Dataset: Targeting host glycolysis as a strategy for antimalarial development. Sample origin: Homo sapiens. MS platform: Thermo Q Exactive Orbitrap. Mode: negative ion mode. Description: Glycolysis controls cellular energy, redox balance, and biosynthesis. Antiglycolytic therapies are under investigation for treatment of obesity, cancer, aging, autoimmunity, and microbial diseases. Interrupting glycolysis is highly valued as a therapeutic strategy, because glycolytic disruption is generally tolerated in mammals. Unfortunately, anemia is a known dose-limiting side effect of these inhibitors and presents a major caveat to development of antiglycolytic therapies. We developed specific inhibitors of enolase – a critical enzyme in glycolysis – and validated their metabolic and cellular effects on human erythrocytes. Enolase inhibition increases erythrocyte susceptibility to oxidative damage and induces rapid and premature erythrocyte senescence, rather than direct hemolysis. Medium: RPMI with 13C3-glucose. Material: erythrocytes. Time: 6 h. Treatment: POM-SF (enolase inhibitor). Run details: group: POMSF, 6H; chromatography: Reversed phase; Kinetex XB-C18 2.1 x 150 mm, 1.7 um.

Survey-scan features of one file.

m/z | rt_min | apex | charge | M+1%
412.900 | 1.17 | 1.2e5 | - | -
129.018 | 1.17 | 1.2e5 | - | -
306.853 | 1.17 | 1.2e5 | - | -
338.929 | 1.17 | 1.2e5 | - | -
136.050 | 1.17 | 1.2e5 | - | -
314.884 | 1.17 | 1.1e5 | - | -
468.956 | 1.17 | 1.1e5 | - | -
420.932 | 1.17 | 1.1e5 | - | -
396.926 | 1.17 | 1.1e5 | - | -
291.007 | 1.17 | 1.1e5 | - | -
200.053 | 1.17 | 1.1e5 | - | -
216.946 | 1.17 | 1.1e5 | - | -
151.051 | 1.17 | 9.8e4 | - | -
186.037 | 1.17 | 9.2e4 | - | -
508.879 | 1.17 | 9.0e4 | - | -
484.835 | 1.17 | 8.6e4 | - | -
134.034 | 1.17 | 8.0e4 | - | -
156.026 | 1.17 | 7.8e4 | - | -
492.906 | 1.17 | 7.8e4 | - | -
486.833 | 1.17 | 7.4e4 | - | -
136.940 | 1.17 | 7.4e4 | - | -
402.832 | 1.17 | 7.3e4 | - | -
190.010 | 1.17 | 7.1e4 | - | -
216.907 | 1.17 | 6.6e4 | - | -
148.050 | 1.17 | 6.0e4 | - | -
174.087 | 1.17 | 5.9e4 | - | -
144.028 | 1.17 | 5.4e4 | - | -
378.955 | 1.17 | 5.4e4 | - | -
237.091 | 1.18 | 5.5e7 | 1 | 8
89.023 | 1.18 | 2.0e7 | 1 | 6
141.015 | 1.18 | 1.0e7 | 1 | 5
182.065 | 1.18 | 5.1e6 | 1 | 3
179.055 | 1.18 | 4.5e6 | 1 | 7
335.068 | 1.18 | 3.4e6 | 1 | 9
61.987 | 1.18 | 3.2e6 | - | -
87.007 | 1.18 | 2.8e6 | 1 | 6
311.024 | 1.18 | 2.8e6 | 1 | 8
319.094 | 1.18 | 2.3e6 | 1 | 11
306.076 | 1.18 | 1.3e6 | 1 | 10
71.012 | 1.18 | 1.3e6 | 1 | 12
235.075 | 1.18 | 1.1e6 | - | -
321.052 | 1.18 | 9.7e5 | - | -
242.087 | 1.18 | 8.7e5 | - | -
119.033 | 1.18 | 8.1e5 | - | -
161.044 | 1.18 | 8.0e5 | - | -
164.054 | 1.18 | 7.6e5 | - | -
79.956 | 1.18 | 7.3e5 | - | -
113.023 | 1.18 | 7.3e5 | - | -
101.023 | 1.18 | 6.9e5 | - | -
90.017 | 1.18 | 6.6e5 | - | -
116.033 | 1.18 | 6.2e5 | - | -
238.993 | 1.18 | 5.1e5 | - | -
102.026 | 1.18 | 4.7e5 | - | -
74.022 | 1.18 | 4.7e5 | - | -
223.019 | 1.18 | 4.3e5 | - | -
143.033 | 1.18 | 3.9e5 | - | -
417.071 | 1.18 | 3.8e5 | - | -
513.145 | 1.18 | 3.7e5 | - | -
238.089 | 1.18 | 3.3e5 | - | -
118.049 | 1.18 | 3.1e5 | - | -
320.996 | 1.18 | 3.1e5 | - | -
254.967 | 1.18 | 2.9e5 | - | -
74.023 | 1.18 | 2.6e5 | - | -
393.027 | 1.18 | 2.5e5 | - | -
433.045 | 1.18 | 2.4e5 | - | -
328.900 | 1.18 | 2.4e5 | - | -
497.171 | 1.18 | 2.3e5 | - | -
420.164 | 1.18 | 2.2e5 | - | -
61.019 | 1.18 | 2.2e5 | - | -
515.048 | 1.18 | 2.2e5 | - | -
410.903 | 1.18 | 2.0e5 | - | -
131.033 | 1.18 | 2.0e5 | - | -
417.154 | 1.18 | 2.0e5 | - | -
79.955 | 1.18 | 1.9e5 | - | -
403.055 | 1.18 | 1.8e5 | - | -
401.097 | 1.18 | 1.7e5 | - | -
418.973 | 1.18 | 1.7e5 | - | -
491.003 | 1.18 | 1.7e5 | - | -
409.001 | 1.18 | 1.7e5 | - | -
122.043 | 1.18 | 1.6e5 | - | -
340.064 | 1.18 | 1.6e5 | - | -
506.977 | 1.18 | 1.5e5 | - | -
149.044 | 1.18 | 1.4e5 | - | -
337.054 | 1.18 | 1.3e5 | - | -
466.959 | 1.18 | 1.2e5 | - | -
330.897 | 1.18 | 1.2e5 | - | -
85.028 | 1.18 | 1.1e5 | - | -
475.189 | 1.18 | 1.1e5 | - | -
403.000 | 1.18 | 1.0e5 | - | -
203.994 | 1.18 | 1.0e5 | - | -
426.876 | 1.18 | 9.8e4 | - | -
404.958 | 1.18 | 9.7e4 | - | -
482.933 | 1.18 | 9.3e4 | - | -
134.044 | 1.18 | 9.0e4 | - | -
243.038 | 1.18 | 8.1e4 | - | -
315.018 | 1.18 | 7.5e4 | - | -
213.085 | 1.18 | 7.1e4 | - | -
338.968 | 1.18 | 6.0e4 | - | -
232.920 | 1.18 | 5.5e4 | - | -
60.018 | 1.18 | 5.1e4 | - | -
